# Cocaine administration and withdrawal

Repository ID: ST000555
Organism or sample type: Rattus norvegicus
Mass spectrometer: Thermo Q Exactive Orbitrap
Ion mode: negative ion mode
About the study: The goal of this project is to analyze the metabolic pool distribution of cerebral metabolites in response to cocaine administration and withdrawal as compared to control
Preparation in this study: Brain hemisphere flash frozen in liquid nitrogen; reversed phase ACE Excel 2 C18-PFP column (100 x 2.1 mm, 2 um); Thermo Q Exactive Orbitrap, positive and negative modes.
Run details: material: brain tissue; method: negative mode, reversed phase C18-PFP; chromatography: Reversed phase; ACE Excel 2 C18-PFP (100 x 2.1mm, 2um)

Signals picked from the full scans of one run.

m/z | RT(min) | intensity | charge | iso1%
221.1 | 2.37 | 8.7e3 | - | -
971.2 | 2.37 | 6.6e3 | - | -
122.0 | 2.38 | 3.6e4 | 1 | 10
468.1 | 2.38 | 7.1e3 | - | -
767.1 | 2.38 | 6.9e3 | - | -
394.2 | 2.38 | 6.6e3 | - | -
389.1 | 2.39 | 3.4e4 | 1 | 24
248.0 | 2.39 | 2.3e4 | - | -
326.1 | 2.39 | 1.8e4 | - | -
272.1 | 2.39 | 9.3e3 | - | -
330.3 | 2.39 | 7.6e3 | - | -
765.5 | 2.40 | 1.4e4 | - | -
325.1 | 2.40 | 1.2e4 | - | -
310.2 | 2.40 | 8.7e3 | - | -
484.1 | 2.40 | 7.8e3 | - | -
958.8 | 2.40 | 7.0e3 | - | -
492.2 | 2.40 | 6.7e3 | - | -
444.1 | 2.40 | 5.4e4 | 1 | 23
466.2 | 2.40 | 1.0e4 | 1 | 44
383.2 | 2.40 | 8.4e3 | 1 | 41
948.5 | 2.40 | 6.2e3 | - | -
729.0 | 2.41 | 1.5e4 | 1 | 48
458.2 | 2.41 | 9.8e3 | - | -
354.1 | 2.41 | 9.7e3 | - | -
328.2 | 2.41 | 7.8e3 | - | -
269.1 | 2.42 | 4.9e4 | 1 | 23
851.1 | 2.42 | 3.7e4 | 1 | 40
934.2 | 2.42 | 7.4e3 | 1 | 72
572.1 | 2.42 | 7.4e3 | - | -
836.5 | 2.43 | 5.6e4 | 1 | 53
463.3 | 2.43 | 2.5e4 | 1 | 24
858.5 | 2.43 | 1.6e4 | 1 | 36
859.4 | 2.43 | 7.6e3 | 1 | 79
406.9 | 2.43 | 7.2e3 | - | -
953.5 | 2.43 | 6.8e3 | 1 | 43
260.1 | 2.44 | 2.9e4 | - | -
370.2 | 2.44 | 1.3e4 | - | -
583.0 | 2.44 | 6.7e3 | - | -
983.5 | 2.44 | 6.2e3 | 1 | 69
322.2 | 2.44 | 3.4e4 | 1 | 21
314.1 | 2.44 | 7.6e3 | - | -
327.2 | 2.44 | 6.6e3 | - | -
879.6 | 2.45 | 5.4e4 | 1 | 27
288.2 | 2.45 | 9.2e3 | - | -
920.5 | 2.45 | 6.9e3 | - | -
192.1 | 2.46 | 3.8e4 | 1 | 15
880.1 | 2.46 | 3.4e4 | - | -
261.1 | 2.46 | 2.6e4 | 1 | 16
890.7 | 2.46 | 1.5e4 | 1 | 72
275.1 | 2.47 | 1.8e4 | - | -
976.5 | 2.47 | 9.4e3 | 1 | 79
165.0 | 2.47 | 7.1e3 | - | -
446.2 | 2.48 | 1.2e4 | 1 | 40
549.3 | 2.48 | 6.5e3 | - | -
227.2 | 2.48 | 8.6e3 | - | -
222.1 | 2.48 | 8.1e3 | - | -
915.1 | 2.49 | 9.1e3 | - | -
273.1 | 2.49 | 8.6e3 | 1 | 25
206.1 | 2.49 | 8.4e3 | - | -
417.3 | 2.49 | 7.9e3 | 1 | 39
841.0 | 2.49 | 6.6e3 | - | -
657.2 | 2.50 | 7.3e3 | 1 | 65
351.1 | 2.50 | 6.5e3 | - | -
923.6 | 2.51 | 9.4e3 | - | -
866.3 | 2.51 | 7.9e3 | - | -
885.2 | 2.52 | 2.3e4 | 1 | 16
884.3 | 2.52 | 1.7e4 | - | -
912.5 | 2.52 | 1.6e4 | 1 | 70
352.3 | 2.52 | 1.6e4 | 1 | 27
380.2 | 2.52 | 1.5e4 | 1 | 28
857.1 | 2.52 | 6.3e3 | - | -
839.2 | 2.52 | 6.2e3 | - | -
245.1 | 2.52 | 1.6e4 | - | -
450.2 | 2.52 | 1.1e4 | 1 | 33
954.2 | 2.52 | 1.0e4 | 1 | 47
927.1 | 2.52 | 6.9e3 | - | -
822.6 | 2.53 | 5.5e4 | 1 | 35
834.2 | 2.53 | 1.1e4 | - | -
975.3 | 2.53 | 8.2e3 | - | -
284.2 | 2.53 | 6.7e3 | - | -
572.1 | 2.53 | 6.3e3 | - | -
632.8 | 2.54 | 1.9e4 | - | -
912.8 | 2.54 | 1.6e4 | - | -
833.6 | 2.54 | 9.6e3 | 1 | 69
818.1 | 2.54 | 6.7e3 | - | -
126.1 | 2.55 | 1.6e4 | 1 | 16
895.2 | 2.55 | 9.0e3 | - | -
876.9 | 2.55 | 7.8e3 | 1 | 54
848.0 | 2.55 | 7.7e3 | - | -
221.0 | 2.56 | 1.9e4 | - | -
578.2 | 2.56 | 9.3e3 | - | -
549.3 | 2.56 | 8.1e3 | - | -
915.1 | 2.56 | 1.9e4 | 1 | 46
214.2 | 2.56 | 1.2e4 | - | -
763.1 | 2.56 | 7.6e3 | - | -
144.0 | 2.57 | 2.9e4 | 1 | 19
751.1 | 2.57 | 2.5e4 | 1 | 42
990.0 | 2.57 | 1.5e4 | 1 | 49
389.2 | 2.57 | 1.4e4 | - | -
729.0 | 2.58 | 2.0e4 | 1 | 38
576.2 | 2.58 | 1.2e4 | 1 | 55
989.5 | 2.58 | 1.0e4 | 1 | 71
675.0 | 2.58 | 7.4e3 | - | -
309.1 | 2.59 | 4.9e4 | 1 | 15
259.1 | 2.59 | 9.2e3 | - | -
215.1 | 2.60 | 2.5e4 | 1 | 15
265.1 | 2.60 | 1.6e4 | 1 | 19
514.3 | 2.60 | 7.8e3 | - | -
841.8 | 2.60 | 7.5e3 | - | -
968.0 | 2.60 | 7.2e3 | - | -
829.1 | 2.61 | 1.2e4 | 1 | 47
427.2 | 2.61 | 9.2e3 | - | -
943.7 | 2.61 | 7.2e3 | - | -
424.1 | 2.62 | 1.8e4 | - | -
436.2 | 2.62 | 1.6e4 | 1 | 36
851.2 | 2.62 | 1.2e4 | - | -
852.2 | 2.62 | 1.1e4 | - | -
453.9 | 2.62 | 9.3e3 | - | -
771.2 | 2.62 | 8.0e3 | - | -
874.2 | 2.62 | 7.1e3 | - | -
422.1 | 2.63 | 4.4e4 | - | -
858.0 | 2.63 | 2.8e4 | - | -
858.7 | 2.63 | 2.8e4 | 1 | 22
751.6 | 2.63 | 2.3e4 | - | -
271.1 | 2.63 | 1.7e4 | - | -
691.1 | 2.63 | 1.4e4 | - | -
500.4 | 2.63 | 7.9e3 | - | -
762.1 | 2.63 | 7.2e3 | - | -
869.9 | 2.63 | 6.4e3 | - | -
750.9 | 2.64 | 3.7e4 | - | -
804.0 | 2.64 | 9.6e3 | 1 | 31
736.9 | 2.64 | 8.2e3 | - | -
774.6 | 2.64 | 7.7e3 | 1 | 43
918.1 | 2.64 | 7.4e3 | - | -
729.4 | 2.64 | 7.1e3 | - | -
275.2 | 2.64 | 2.4e4 | - | -
194.1 | 2.64 | 1.9e4 | 1 | 15
609.8 | 2.64 | 1.1e4 | - | -
409.3 | 2.64 | 1.0e4 | - | -
411.2 | 2.64 | 8.4e3 | 1 | 43
813.6 | 2.64 | 8.2e3 | - | -
766.2 | 2.64 | 6.8e3 | - | -
503.2 | 2.64 | 6.5e3 | - | -
755.1 | 2.65 | 2.6e4 | 1 | 28
288.2 | 2.65 | 1.7e4 | 1 | 20
423.1 | 2.65 | 1.5e4 | - | -
944.7 | 2.65 | 6.2e3 | - | -
848.4 | 2.66 | 1.5e4 | 1 | 27
925.5 | 2.66 | 6.7e3 | - | -
123.0 | 2.66 | 6.5e3 | - | -
887.7 | 2.67 | 3.9e4 | - | -
897.7 | 2.67 | 2.9e4 | - | -
878.5 | 2.67 | 1.8e4 | 1 | 41
789.1 | 2.67 | 1.5e4 | 1 | 57
788.3 | 2.67 | 1.3e4 | - | -
909.2 | 2.67 | 1.0e4 | - | -
793.1 | 2.67 | 9.0e3 | - | -
570.6 | 2.67 | 9.0e3 | - | -
908.4 | 2.67 | 7.3e3 | - | -
855.0 | 2.67 | 6.1e3 | - | -
225.2 | 2.68 | 6.3e4 | 1 | 16
739.5 | 2.68 | 3.8e4 | - | -
888.2 | 2.68 | 8.2e3 | - | -
922.3 | 2.68 | 7.9e3 | - | -
819.5 | 2.68 | 7.6e3 | 1 | 75
342.2 | 2.68 | 7.3e3 | - | -
931.6 | 2.68 | 7.0e3 | - | -
992.3 | 2.68 | 3.0e4 | 1 | 68
496.0 | 2.68 | 9.4e3 | - | -
935.0 | 2.69 | 6.3e3 | - | -
562.3 | 2.70 | 2.4e4 | 1 | 46
923.0 | 2.70 | 9.3e3 | - | -
875.2 | 2.70 | 8.1e3 | 1 | 75
473.2 | 2.70 | 6.5e3 | - | -
271.2 | 2.71 | 1.4e4 | - | -
571.4 | 2.72 | 1.4e4 | - | -
916.5 | 2.72 | 1.2e4 | 1 | 83
222.8 | 2.72 | 6.7e3 | - | -
446.1 | 2.72 | 5.8e4 | 1 | 25
917.0 | 2.72 | 1.5e4 | 1 | 23
520.2 | 2.72 | 9.7e3 | - | -
471.3 | 2.72 | 9.4e3 | - | -
371.2 | 2.72 | 8.1e3 | - | -
929.3 | 2.72 | 6.8e3 | - | -
868.8 | 2.72 | 6.6e3 | - | -
417.3 | 2.72 | 6.5e3 | - | -
845.6 | 2.72 | 6.2e3 | - | -
921.5 | 2.72 | 6.2e3 | - | -
774.0 | 2.73 | 1.2e4 | - | -
814.9 | 2.74 | 4.7e4 | 1 | 46
802.0 | 2.74 | 3.5e4 | 1 | 33
837.1 | 2.74 | 2.1e4 | 1 | 43
828.7 | 2.74 | 1.2e4 | 1 | 64
439.6 | 2.74 | 1.1e4 | 1 | 26
839.2 | 2.74 | 9.9e3 | - | -
436.1 | 2.75 | 1.2e4 | - | -
439.2 | 2.75 | 7.4e3 | - | -
355.1 | 2.75 | 7.3e3 | - | -
860.5 | 2.75 | 6.5e3 | - | -
997.1 | 2.75 | 6.3e3 | - | -
746.0 | 2.75 | 2.0e4 | - | -
587.9 | 2.75 | 1.7e4 | 1 | 35
903.8 | 2.75 | 1.5e4 | 1 | 30
960.3 | 2.75 | 9.6e3 | - | -
941.2 | 2.75 | 9.2e3 | 1 | 84
861.3 | 2.75 | 8.6e3 | - | -
304.1 | 2.75 | 8.4e3 | - | -
781.1 | 2.75 | 7.9e3 | - | -
286.2 | 2.75 | 7.9e3 | - | -
601.8 | 2.75 | 7.0e3 | - | -
242.1 | 2.76 | 2.8e4 | 1 | 16
922.5 | 2.76 | 2.2e4 | - | -
780.5 | 2.76 | 1.7e4 | - | -
378.2 | 2.76 | 1.2e4 | - | -
467.2 | 2.76 | 1.1e4 | - | -
940.8 | 2.76 | 9.9e3 | - | -
782.2 | 2.76 | 6.5e3 | 1 | 80
823.2 | 2.77 | 4.1e4 | 1 | 66
922.1 | 2.77 | 2.5e4 | 1 | 43
800.2 | 2.77 | 1.9e4 | - | -
730.1 | 2.77 | 1.8e4 | - | -
498.0 | 2.77 | 7.8e3 | - | -
867.2 | 2.77 | 7.1e3 | - | -
786.6 | 2.77 | 6.8e3 | - | -
372.3 | 2.77 | 6.2e3 | - | -
422.2 | 2.78 | 3.9e4 | - | -
594.1 | 2.78 | 2.0e4 | 1 | 12
230.2 | 2.78 | 1.7e4 | 1 | 26
845.2 | 2.78 | 1.5e4 | 1 | 49
847.3 | 2.78 | 8.1e3 | - | -
920.9 | 2.78 | 7.2e3 | - | -
229.1 | 2.78 | 6.2e3 | - | -
631.3 | 2.79 | 1.4e4 | 1 | 50
822.5 | 2.79 | 8.4e3 | - | -
425.3 | 2.79 | 1.7e4 | - | -
969.9 | 2.79 | 8.4e3 | 1 | 48
377.2 | 2.80 | 1.3e4 | - | -
780.3 | 2.80 | 8.1e3 | - | -
305.1 | 2.80 | 7.9e3 | - | -
911.3 | 2.80 | 7.1e3 | 1 | 89
323.3 | 2.80 | 6.9e3 | - | -
370.2 | 2.80 | 6.9e3 | - | -
389.2 | 2.81 | 6.4e3 | - | -
410.2 | 2.82 | 4.9e4 | 1 | 29
904.5 | 2.82 | 2.1e4 | 1 | 50
869.1 | 2.82 | 1.0e4 | - | -
413.3 | 2.82 | 8.3e3 | - | -
932.5 | 2.82 | 6.7e3 | - | -
808.4 | 2.82 | 6.2e3 | - | -
953.2 | 2.82 | 6.2e3 | - | -
862.1 | 2.83 | 1.5e4 | 1 | 33
265.1 | 2.83 | 9.0e3 | - | -
915.8 | 2.83 | 8.3e3 | 1 | 78
807.3 | 2.83 | 7.3e3 | - | -
750.1 | 2.83 | 1.6e4 | - | -
996.5 | 2.83 | 1.3e4 | 1 | 84
379.2 | 2.83 | 1.0e4 | - | -
807.8 | 2.83 | 1.0e4 | - | -
263.1 | 2.83 | 8.3e3 | - | -
229.2 | 2.83 | 6.9e3 | - | -
359.1 | 2.84 | 1.2e4 | - | -
922.4 | 2.84 | 7.8e3 | - | -
185.1 | 2.84 | 7.3e3 | - | -
793.2 | 2.84 | 7.1e3 | 1 | 69
574.2 | 2.85 | 1.6e4 | 1 | 32
939.8 | 2.85 | 1.2e4 | - | -
596.2 | 2.85 | 6.8e3 | - | -
515.4 | 2.86 | 1.1e4 | 1 | 30
522.2 | 2.86 | 1.0e4 | - | -
670.4 | 2.86 | 8.3e3 | - | -
206.0 | 2.87 | 2.6e4 | - | -
543.4 | 2.87 | 1.8e4 | - | -
465.3 | 2.88 | 9.0e3 | - | -
699.1 | 2.88 | 8.2e3 | - | -
350.2 | 2.88 | 7.9e3 | - | -
267.2 | 2.89 | 7.3e3 | - | -
937.6 | 2.89 | 6.4e3 | 1 | 91
336.0 | 2.90 | 3.0e4 | 1 | 22
495.0 | 2.90 | 2.2e4 | - | -
441.2 | 2.90 | 1.7e4 | - | -
330.2 | 2.90 | 1.4e4 | 1 | 36
437.1 | 2.90 | 1.2e4 | - | -
814.7 | 2.90 | 1.1e4 | 1 | 69
750.2 | 2.90 | 1.1e4 | - | -
439.0 | 2.90 | 9.8e3 | - | -
870.1 | 2.90 | 7.7e3 | 1 | 67
497.1 | 2.90 | 7.5e3 | - | -
861.2 | 2.90 | 7.5e3 | - | -
948.6 | 2.90 | 7.2e3 | - | -
430.3 | 2.90 | 6.9e3 | - | -
841.1 | 2.90 | 2.9e4 | 1 | 57
843.0 | 2.90 | 2.3e4 | 1 | 55
328.3 | 2.90 | 2.3e4 | - | -
428.3 | 2.90 | 2.3e4 | 1 | 38
839.0 | 2.90 | 2.2e4 | - | -
859.2 | 2.90 | 2.0e4 | 1 | 61
183.1 | 2.90 | 1.5e4 | - | -
636.2 | 2.90 | 1.4e4 | 1 | 61
857.1 | 2.90 | 1.4e4 | 1 | 55
638.1 | 2.90 | 1.2e4 | - | -
329.4 | 2.90 | 9.7e3 | - | -
905.7 | 2.90 | 9.5e3 | - | -
958.7 | 2.90 | 8.3e3 | - | -
881.3 | 2.90 | 7.7e3 | - | -
282.1 | 2.90 | 7.5e3 | - | -
846.0 | 2.90 | 7.4e3 | - | -
962.6 | 2.90 | 7.3e3 | - | -
296.0 | 2.90 | 6.3e3 | - | -
823.0 | 2.91 | 5.1e4 | 1 | 53
622.2 | 2.91 | 3.6e4 | 1 | 38
894.2 | 2.91 | 2.9e4 | 1 | 37
704.8 | 2.91 | 1.9e4 | 1 | 37
748.5 | 2.91 | 1.8e4 | - | -
827.2 | 2.91 | 1.5e4 | - | -
855.0 | 2.91 | 1.3e4 | - | -
693.1 | 2.91 | 1.2e4 | - | -
933.2 | 2.91 | 1.1e4 | - | -
951.8 | 2.91 | 1.0e4 | - | -
182.3 | 2.91 | 1.0e4 | - | -
555.1 | 2.91 | 9.4e3 | - | -
691.8 | 2.91 | 9.2e3 | - | -
863.2 | 2.91 | 9.1e3 | - | -
657.9 | 2.91 | 9.0e3 | 1 | 46
734.9 | 2.91 | 9.0e3 | - | -
634.3 | 2.91 | 8.6e3 | 1 | 46
775.8 | 2.91 | 8.2e3 | - | -
299.2 | 2.91 | 8.0e3 | - | -
918.1 | 2.91 | 8.0e3 | - | -
280.2 | 2.91 | 7.3e3 | - | -
509.3 | 2.91 | 7.2e3 | 1 | 49
954.2 | 2.91 | 7.1e3 | - | -
332.2 | 2.91 | 7.0e3 | - | -
240.2 | 2.91 | 6.9e3 | - | -
834.6 | 2.91 | 6.4e3 | - | -
764.1 | 2.91 | 6.3e3 | - | -
936.4 | 2.91 | 6.2e3 | - | -
181.1 | 2.92 | 4.2e4 | - | -
922.9 | 2.92 | 3.8e4 | 1 | 33
840.3 | 2.92 | 3.4e4 | - | -
302.2 | 2.92 | 2.7e4 | 1 | 16
640.0 | 2.92 | 2.5e4 | - | -
642.0 | 2.92 | 2.1e4 | 1 | 31
258.1 | 2.92 | 1.8e4 | - | -
479.2 | 2.92 | 1.4e4 | - | -
438.2 | 2.92 | 1.2e4 | - | -
677.1 | 2.92 | 1.1e4 | - | -
848.9 | 2.92 | 1.0e4 | - | -
716.8 | 2.92 | 9.9e3 | - | -
460.1 | 2.92 | 7.9e3 | - | -
735.5 | 2.92 | 7.5e3 | - | -
715.7 | 2.92 | 7.1e3 | - | -
805.6 | 2.92 | 6.2e3 | - | -
633.1 | 2.92 | 6.2e3 | - | -
578.3 | 2.92 | 6.2e3 | - | -
474.3 | 2.92 | 5.1e4 | 1 | 28
944.9 | 2.92 | 2.1e4 | - | -
781.0 | 2.92 | 1.6e4 | 1 | 47
383.2 | 2.92 | 1.5e4 | - | -
639.2 | 2.92 | 1.2e4 | - | -
932.4 | 2.92 | 1.0e4 | - | -
790.7 | 2.92 | 9.1e3 | 1 | 64
982.1 | 2.92 | 9.1e3 | - | -
909.9 | 2.92 | 8.3e3 | - | -
478.3 | 2.92 | 8.2e3 | - | -
852.0 | 2.92 | 8.1e3 | - | -
931.3 | 2.92 | 7.4e3 | - | -
752.1 | 2.92 | 7.3e3 | - | -
343.2 | 2.92 | 7.2e3 | - | -
536.1 | 2.92 | 7.0e3 | - | -
573.3 | 2.92 | 6.5e3 | - | -
845.2 | 2.92 | 6.4e3 | - | -
980.6 | 2.92 | 6.4e3 | - | -
738.0 | 2.93 | 5.7e4 | 1 | 28
443.9 | 2.93 | 5.3e4 | - | -
371.1 | 2.93 | 5.2e4 | 1 | 32
945.4 | 2.93 | 4.1e4 | 1 | 69
922.6 | 2.93 | 3.3e4 | - | -
581.1 | 2.93 | 2.9e4 | 1 | 31
583.2 | 2.93 | 2.4e4 | 1 | 39
446.1 | 2.93 | 2.2e4 | 1 | 28
272.1 | 2.93 | 1.4e4 | 1 | 28
849.7 | 2.93 | 1.3e4 | 1 | 65
477.4 | 2.93 | 1.2e4 | - | -
558.2 | 2.93 | 1.2e4 | - | -
734.0 | 2.93 | 1.1e4 | - | -
958.0 | 2.93 | 1.1e4 | - | -
560.7 | 2.93 | 1.1e4 | - | -
804.1 | 2.93 | 1.0e4 | - | -
956.2 | 2.93 | 9.5e3 | - | -
466.2 | 2.93 | 9.4e3 | - | -
910.4 | 2.93 | 7.4e3 | - | -
921.1 | 2.93 | 7.2e3 | - | -
806.2 | 2.93 | 6.8e3 | - | -
394.0 | 2.93 | 6.2e3 | - | -
898.0 | 2.94 | 6.1e4 | 1 | 40
537.1 | 2.94 | 4.4e4 | - | -
991.2 | 2.94 | 4.2e4 | 1 | 59
607.9 | 2.94 | 3.7e4 | 1 | 28
270.0 | 2.94 | 3.5e4 | - | -
900.1 | 2.94 | 3.3e4 | 1 | 35
